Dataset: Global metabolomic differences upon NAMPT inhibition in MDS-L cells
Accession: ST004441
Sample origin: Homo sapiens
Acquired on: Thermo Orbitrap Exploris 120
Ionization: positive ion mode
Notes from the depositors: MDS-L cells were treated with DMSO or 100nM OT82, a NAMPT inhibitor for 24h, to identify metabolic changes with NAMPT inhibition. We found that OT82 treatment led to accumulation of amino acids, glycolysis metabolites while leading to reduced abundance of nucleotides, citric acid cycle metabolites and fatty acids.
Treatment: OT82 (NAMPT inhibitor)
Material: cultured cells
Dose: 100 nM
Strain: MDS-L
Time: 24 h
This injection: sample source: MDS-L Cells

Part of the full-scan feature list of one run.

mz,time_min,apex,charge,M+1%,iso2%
91.054,2.08,2.2e6,1,8,-
343.286,2.08,1.4e6,1,14,-
782.569,2.08,7.6e5,1,59,12
786.601,2.08,7.0e5,1,67,-
725.557,2.08,6.9e5,1,41,12
758.570,2.08,5.6e5,-,-,-
212.237,2.08,5.6e5,1,16,-
250.178,2.09,4.0e6,1,16,-
228.196,2.09,3.7e6,1,17,-
109.023,2.09,5.6e5,-,-,-
213.146,2.09,3.1e6,1,9,-
300.326,2.09,1.5e6,1,19,-
369.352,2.10,1.5e6,1,32,6
479.225,2.10,5.3e5,1,23,-
163.112,2.10,2.2e6,1,10,-
539.210,2.10,9.3e5,1,28,-
353.230,2.11,1.5e6,1,18,-
330.316,2.11,7.1e5,1,29,-
331.248,2.11,7.7e5,1,19,-
74.096,2.12,1.5e6,-,-,-
330.337,2.13,2.1e6,1,21,-
423.236,2.13,1.1e6,1,22,3
711.284,2.13,5.2e5,1,33,8
279.157,2.13,5.1e5,1,14,-
81.045,2.14,1.3e6,-,-,-
226.952,2.15,1.4e6,-,-,-
182.985,2.15,1.3e6,1,5,-
409.175,2.15,1.2e6,-,-,-
90.977,2.15,6.3e5,-,-,-
281.295,2.15,5.1e5,1,19,-
158.154,2.15,3.2e6,1,9,-
387.193,2.15,7.9e5,-,-,-
460.270,2.16,4.9e7,1,29,5
453.168,2.16,2.4e6,1,26,-
488.301,2.16,6.1e5,-,-,-
437.194,2.16,4.0e7,1,29,4
432.238,2.16,3.7e7,1,26,4
851.398,2.16,9.7e6,1,54,15
846.443,2.16,6.7e6,1,50,15
281.138,2.16,2.2e6,1,13,-
255.582,2.16,1.7e6,2,28,-
442.171,2.16,1.6e6,2,42,-
458.254,2.16,1.5e6,1,35,-
397.201,2.16,1.2e6,1,19,-
235.069,2.16,1.1e6,2,37,-
295.118,2.16,7.8e5,-,-,-
867.372,2.16,6.9e5,1,51,-
119.086,2.16,5.8e5,1,17,-
276.095,2.16,5.2e5,2,39,-
415.212,2.16,7.4e7,1,27,4
531.274,2.16,2.9e6,1,36,-
119.085,2.16,1.0e6,1,10,-
299.149,2.16,6.3e5,-,-,-
135.080,2.16,6.0e5,-,-,-
649.273,2.16,5.4e5,2,60,-
332.331,2.17,6.6e8,1,26,3
746.536,2.17,8.0e6,1,51,14
505.181,2.17,1.1e6,1,23,-
400.342,2.17,5.8e5,-,-,-
113.071,2.17,4.4e6,-,-,-
91.054,2.17,3.1e6,1,8,-
99.055,2.17,9.2e5,-,-,-
240.269,2.18,6.1e5,1,20,-
335.341,2.18,1.5e6,-,-,-
124.087,2.18,1.4e6,-,-,-
91.055,2.18,6.7e5,-,-,-
89.507,2.19,1.2e6,-,-,-
179.107,2.20,9.8e5,-,-,-
113.071,2.21,1.8e6,-,-,-
83.061,2.21,1.8e6,-,-,-
124.087,2.21,8.7e5,-,-,-
85.076,2.22,1.6e6,-,-,-
111.020,2.24,9.8e5,-,-,-
307.188,2.25,2.4e6,1,17,1
113.071,2.25,5.9e5,-,-,-
414.241,2.26,8.2e5,1,19,-
195.102,2.27,3.9e6,1,12,1
167.070,2.27,9.1e5,1,9,-
358.368,2.29,1.7e6,1,23,-
85.076,2.30,6.8e5,-,-,-
113.071,2.30,6.0e5,-,-,-
83.061,2.30,5.5e5,-,-,-
478.236,2.31,7.1e5,1,25,29
442.259,2.32,1.5e6,1,28,4
113.071,2.35,1.6e6,-,-,-
83.061,2.35,1.0e6,-,-,-
124.087,2.35,8.2e5,-,-,-
360.362,2.36,2.2e8,1,27,3
91.054,2.36,8.7e5,-,-,-
335.219,2.37,1.3e6,1,19,-
417.345,2.37,5.7e5,1,31,-
99.055,2.38,1.1e6,-,-,-
113.071,2.38,1.1e6,-,-,-
395.363,2.38,9.5e5,1,32,-
85.076,2.38,9.3e5,-,-,-
83.060,2.38,7.3e5,-,-,-
124.087,2.38,8.5e5,-,-,-
421.233,2.39,2.1e6,1,20,3
399.251,2.39,2.0e6,1,18,3
444.309,2.39,1.0e6,1,21,-
85.076,2.42,1.0e6,-,-,-
530.348,2.52,9.3e5,1,34,5
507.272,2.52,7.6e5,1,31,6
485.113,2.56,5.8e5,1,34,21
659.288,2.61,2.4e6,1,37,8
654.333,2.61,1.2e6,1,34,8
637.306,2.61,8.4e5,1,34,7
682.364,2.62,2.5e6,1,39,9
85.076,2.62,6.6e5,-,-,-
512.416,2.63,8.1e5,1,29,6
517.371,2.63,7.2e5,1,27,5
473.345,2.63,1.2e6,1,27,4
468.390,2.64,9.1e5,1,26,5
576.332,2.65,2.2e6,1,38,8
553.257,2.65,6.3e5,1,38,7
424.363,2.65,6.0e5,1,23,3
429.319,2.65,2.1e6,1,23,3
385.293,2.65,1.4e6,1,22,3
408.369,2.65,7.3e5,1,25,3
380.337,2.65,5.3e5,1,19,3
364.342,2.65,5.1e5,-,-,-
80.050,2.66,2.2e6,-,-,-
341.266,2.66,7.4e5,1,22,-
85.076,2.67,5.6e5,-,-,-
388.394,2.73,1.3e6,1,30,4
526.432,2.78,5.9e5,1,28,5
482.405,2.79,6.8e5,1,28,5
438.379,2.79,6.2e5,-,-,-
443.335,2.80,1.8e6,1,27,4
399.308,2.80,1.5e6,1,24,3
422.384,2.80,8.4e5,1,25,4
487.361,2.80,8.2e5,-,-,-
394.353,2.80,6.1e5,1,22,4
355.282,2.81,1.2e6,-,-,-
378.358,2.81,8.9e5,1,23,3
85.076,2.84,8.7e5,1,2,-
124.087,2.84,7.4e5,1,5,-
113.071,2.84,7.2e5,-,-,-
83.061,2.84,6.5e5,-,-,-
99.055,2.84,6.5e5,-,-,-
87.092,2.84,5.3e5,-,-,-
559.132,2.84,9.9e5,1,46,27
85.076,3.12,5.1e5,-,-,-
85.076,3.24,7.6e5,-,-,-
99.055,3.24,6.4e5,-,-,-
633.151,3.27,6.5e5,1,50,31
85.076,3.30,1.1e6,1,3,-
99.055,3.30,1.1e6,1,3,-
124.087,3.30,1.0e6,1,6,-
113.071,3.30,7.2e5,1,4,-
83.061,3.30,7.1e5,-,-,-
85.076,3.37,7.7e5,1,3,-
99.055,3.37,7.5e5,-,-,-
83.061,3.37,6.2e5,1,2,-
85.076,3.43,7.0e5,1,3,-
99.055,3.43,5.6e5,-,-,-
666.369,3.45,1.3e6,1,37,8
643.293,3.45,1.2e6,1,37,7
610.185,3.46,5.9e5,-,-,-
85.076,3.49,8.9e5,-,-,-
99.055,3.49,7.1e5,-,-,-
83.061,3.49,5.6e5,-,-,-
536.166,3.52,8.3e6,1,51,31
564.197,3.52,2.4e6,1,50,27
541.121,3.52,1.7e6,1,43,27
81.045,3.53,3.4e6,-,-,-
85.076,3.53,9.7e5,1,3,-
124.087,3.53,8.6e5,1,7,-
99.055,3.53,8.2e5,1,4,-
83.061,3.53,7.3e5,-,-,-
87.092,3.53,6.6e5,-,-,-
113.071,3.54,6.4e5,1,5,-
99.055,3.61,7.2e5,-,-,-
85.076,3.65,6.5e5,1,3,-
708.512,3.69,5.3e5,1,46,12
99.055,3.71,5.8e5,-,-,-
413.266,3.74,2.7e6,1,25,4
391.284,3.74,7.0e5,1,24,3
158.964,3.77,3.0e6,1,2,1
425.215,3.77,2.1e6,1,21,3
226.951,3.77,1.4e7,1,3,1
90.977,3.77,6.2e6,1,1,-
430.914,3.77,4.7e6,1,8,2
362.926,3.77,4.1e6,1,6,2
498.902,3.77,3.2e6,1,8,3
566.889,3.77,2.3e6,1,9,3
294.939,3.77,1.7e6,1,5,-
634.877,3.77,1.6e6,1,10,4
702.864,3.77,1.4e6,1,13,-
770.851,3.77,9.7e5,1,11,5
838.839,3.77,8.5e5,1,13,-
83.061,3.77,6.8e5,-,-,-
540.890,3.77,5.5e5,1,9,-
608.877,3.77,5.2e5,1,10,-
247.167,3.78,1.3e7,1,13,1
74.096,3.78,8.7e6,-,-,-
124.087,3.78,1.1e6,1,6,-
144.982,3.78,1.5e7,1,4,51
145.170,3.78,1.1e7,1,9,-
102.128,3.78,9.6e6,1,6,-
100.112,3.78,4.1e6,-,-,-
117.139,3.78,2.3e6,-,-,-
306.895,3.78,1.5e6,-,-,-
214.228,3.78,1.2e6,-,-,-
370.246,3.78,9.2e5,-,-,-
121.966,3.78,7.6e5,-,-,-
130.159,3.78,6.8e5,-,-,-
241.204,3.78,6.1e5,2,31,-
173.201,3.79,5.4e6,1,10,-
171.186,3.79,2.2e6,-,-,-
110.522,3.79,1.8e6,-,-,-
201.233,3.79,1.5e6,-,-,-
230.140,3.79,1.1e6,-,-,-
167.154,3.79,5.9e5,-,-,-
223.988,3.79,2.7e6,1,7,-
332.916,3.79,2.4e6,-,-,-
334.912,3.79,1.8e6,-,-,-
151.035,3.79,1.8e6,1,18,-
291.890,3.79,1.6e6,-,-,-
293.885,3.79,1.4e6,-,-,-
73.532,3.79,1.4e6,-,-,-
190.978,3.79,8.5e5,-,-,-
309.900,3.79,6.8e5,-,-,-
111.020,3.79,2.8e8,-,-,-
112.018,3.79,1.1e8,1,0,4
99.512,3.79,6.2e7,-,-,-
184.986,3.79,6.0e7,1,6,39
90.507,3.79,3.5e7,-,-,-
131.534,3.79,3.2e7,-,-,-
139.988,3.79,2.6e7,1,4,42
111.522,3.79,2.5e7,1,7,5
100.510,3.79,2.4e7,-,-,-
207.018,3.79,1.9e7,1,8,37
113.017,3.79,1.6e7,-,-,-
80.050,3.79,1.5e7,1,3,-
91.505,3.79,1.3e7,-,-,-
111.519,3.79,1.2e7,-,-,-
132.531,3.79,1.2e7,-,-,-
112.520,3.79,1.1e7,-,-,-
94.045,3.79,1.0e7,-,-,-
165.991,3.79,7.7e6,1,5,38
140.996,3.79,7.5e6,1,4,38
156.991,3.79,7.0e6,1,4,39
115.964,3.79,5.6e6,-,-,-
143.959,3.79,5.4e6,-,-,-
184.002,3.79,5.0e6,1,5,34
112.518,3.79,4.9e6,-,-,-
82.537,3.79,4.8e6,-,-,-
100.011,3.79,4.6e6,-,-,-
132.035,3.79,3.6e6,-,-,-
100.014,3.79,3.3e6,-,-,-
185.983,3.79,3.1e6,-,-,-
188.979,3.79,3.1e6,-,-,-
101.509,3.79,2.8e6,-,-,-
161.970,3.79,2.8e6,-,-,-
226.012,3.79,2.7e6,-,-,-
330.916,3.79,2.7e6,-,-,-
289.889,3.79,2.5e6,-,-,-
117.960,3.79,2.4e6,-,-,-
145.954,3.79,1.9e6,-,-,-
143.981,3.79,1.8e6,-,-,-
91.009,3.79,1.7e6,-,-,-
133.530,3.79,1.7e6,-,-,-
181.014,3.79,1.6e6,-,-,-
78.999,3.79,1.5e6,-,-,-
92.504,3.79,1.4e6,-,-,-
401.761,3.79,1.2e6,2,37,-
133.033,3.79,1.1e6,-,-,-
228.008,3.79,1.1e6,-,-,-
307.900,3.79,1.1e6,-,-,-
91.006,3.79,1.1e6,-,-,-
211.010,3.79,1.1e6,-,-,-
69.994,3.79,1.1e6,-,-,-
187.981,3.79,1.1e6,-,-,-
157.988,3.79,1.0e6,-,-,-
163.965,3.79,9.4e5,-,-,-
95.044,3.79,9.1e5,-,-,-
94.546,3.79,9.0e5,-,-,-
123.040,3.79,8.8e5,-,-,-
291.885,3.79,8.2e5,-,-,-
332.911,3.79,7.5e5,-,-,-
208.015,3.79,7.2e5,-,-,-
133.975,3.79,7.2e5,-,-,-
102.509,3.79,6.4e5,-,-,-
98.961,3.79,6.1e5,-,-,-
83.536,3.79,5.9e5,-,-,-
125.972,3.79,5.6e5,-,-,-
145.981,3.79,5.5e5,-,-,-
182.022,3.79,5.3e5,-,-,-
94.547,3.79,5.3e5,-,-,-
142.984,3.79,5.1e5,-,-,-
182.985,3.80,3.3e7,1,5,-
125.986,3.80,4.0e6,-,-,-
167.013,3.80,3.7e6,-,-,-
122.547,3.80,2.7e6,-,-,-
181.988,3.80,2.6e6,-,-,-
400.764,3.80,2.5e6,2,47,-
287.889,3.80,2.2e6,1,20,-
120.026,3.80,2.1e6,-,-,-
328.915,3.80,1.7e6,1,15,-
108.518,3.80,1.6e6,-,-,-
101.012,3.80,1.1e6,-,-,-
138.995,3.80,1.1e6,-,-,-
140.962,3.80,1.1e6,-,-,-
153.993,3.80,1.0e6,-,-,-
101.010,3.80,9.6e5,-,-,-
143.997,3.80,9.2e5,-,-,-
109.516,3.80,8.1e5,-,-,-
121.023,3.80,7.9e5,-,-,-
132.032,3.80,6.3e5,-,-,-
369.352,3.80,6.0e5,-,-,-
286.892,3.80,5.5e5,-,-,-
83.038,3.80,5.3e5,-,-,-
102.034,3.80,1.8e7,-,-,-
90.526,3.80,8.9e6,-,-,-
109.522,3.80,6.2e6,-,-,-
81.521,3.80,5.8e6,-,-,-
98.014,3.80,3.6e6,-,-,-
89.008,3.80,2.6e6,-,-,-
110.521,3.80,2.4e6,-,-,-
163.991,3.80,1.9e6,-,-,-
180.990,3.80,1.7e6,1,20,-
152.995,3.80,1.5e6,-,-,-
68.993,3.80,1.4e6,-,-,-
407.756,3.80,1.3e6,2,52,-
760.586,3.80,1.1e6,1,59,-
271.917,3.80,8.5e5,-,-,-
205.017,3.81,3.5e6,1,7,-
130.533,3.81,3.0e6,-,-,-
130.522,3.81,2.7e6,-,-,-
195.993,3.81,2.4e6,-,-,-
102.536,3.81,1.4e6,-,-,-
343.286,3.81,1.3e6,-,-,-
178.991,3.81,7.5e5,-,-,-
786.601,3.81,5.7e5,1,59,-
420.764,3.81,5.7e5,2,58,-
70.013,3.81,5.1e5,-,-,-
110.020,3.81,1.1e8,-,-,-
109.023,3.81,7.0e6,-,-,-
119.014,3.81,3.0e6,-,-,-
110.519,3.81,1.6e6,-,-,-
703.575,3.81,1.3e6,1,46,-
732.555,3.81,6.7e5,-,-,-
154.990,3.82,2.5e7,-,-,-
110.522,3.82,9.5e6,-,-,-
399.764,3.82,2.0e6,2,46,-
167.999,3.82,3.3e6,-,-,-
130.533,3.82,3.0e6,-,-,-
149.988,3.82,1.2e6,-,-,-
343.788,3.82,9.5e5,-,-,-
108.023,3.82,6.8e5,-,-,-
875.917,3.83,5.8e5,-,-,-
116.524,3.83,2.1e6,-,-,-
126.972,3.83,2.3e6,-,-,-
125.530,3.84,6.0e5,-,-,-
105.016,3.84,5.2e5,-,-,-
115.964,3.91,1.4e6,-,-,-
112.528,3.92,1.5e6,-,-,-
284.911,3.92,5.2e5,-,-,-
283.910,3.93,6.5e5,-,-,-
280.916,3.93,6.8e5,-,-,-
282.910,3.95,5.2e6,-,-,-
241.884,3.95,1.7e6,-,-,-
259.894,3.95,1.0e6,-,-,-
156.991,3.95,1.0e6,-,-,-
90.507,3.97,1.9e6,-,-,-
172.956,3.97,1.4e6,-,-,-
115.964,3.97,1.2e6,-,-,-
156.991,3.98,1.1e6,-,-,-
90.005,3.98,6.2e5,-,-,-
184.986,3.99,1.8e6,-,-,-
130.533,3.99,1.7e6,-,-,-
68.993,3.99,2.3e6,-,-,-
155.991,3.99,6.4e5,-,-,-
99.512,4.00,5.7e6,-,-,-
114.967,4.00,6.1e5,-,-,-
99.011,4.01,1.1e6,-,-,-
107.020,4.01,5.7e5,-,-,-
105.520,4.01,7.6e5,-,-,-
68.993,4.02,2.4e6,-,-,-
109.524,4.02,5.7e5,-,-,-
90.007,4.03,1.3e6,-,-,-
99.012,4.03,2.5e6,-,-,-
156.991,4.03,8.7e5,-,-,-
149.988,4.04,5.5e5,-,-,-
172.006,4.04,7.5e5,-,-,-
99.014,4.05,6.9e6,-,-,-
90.009,4.06,4.1e6,-,-,-
88.509,4.06,3.8e6,-,-,-
111.968,4.06,1.6e6,-,-,-
105.520,4.06,8.0e5,-,-,-
98.512,4.06,1.1e8,-,-,-
89.507,4.06,6.5e7,-,-,-
113.964,4.06,2.8e7,1,2,-
141.959,4.06,1.4e7,-,-,-
118.528,4.06,5.0e6,-,-,-
131.974,4.06,5.0e6,1,3,-
159.969,4.06,4.8e6,1,3,-
68.993,4.06,2.7e6,-,-,-
184.986,4.06,1.8e6,-,-,-
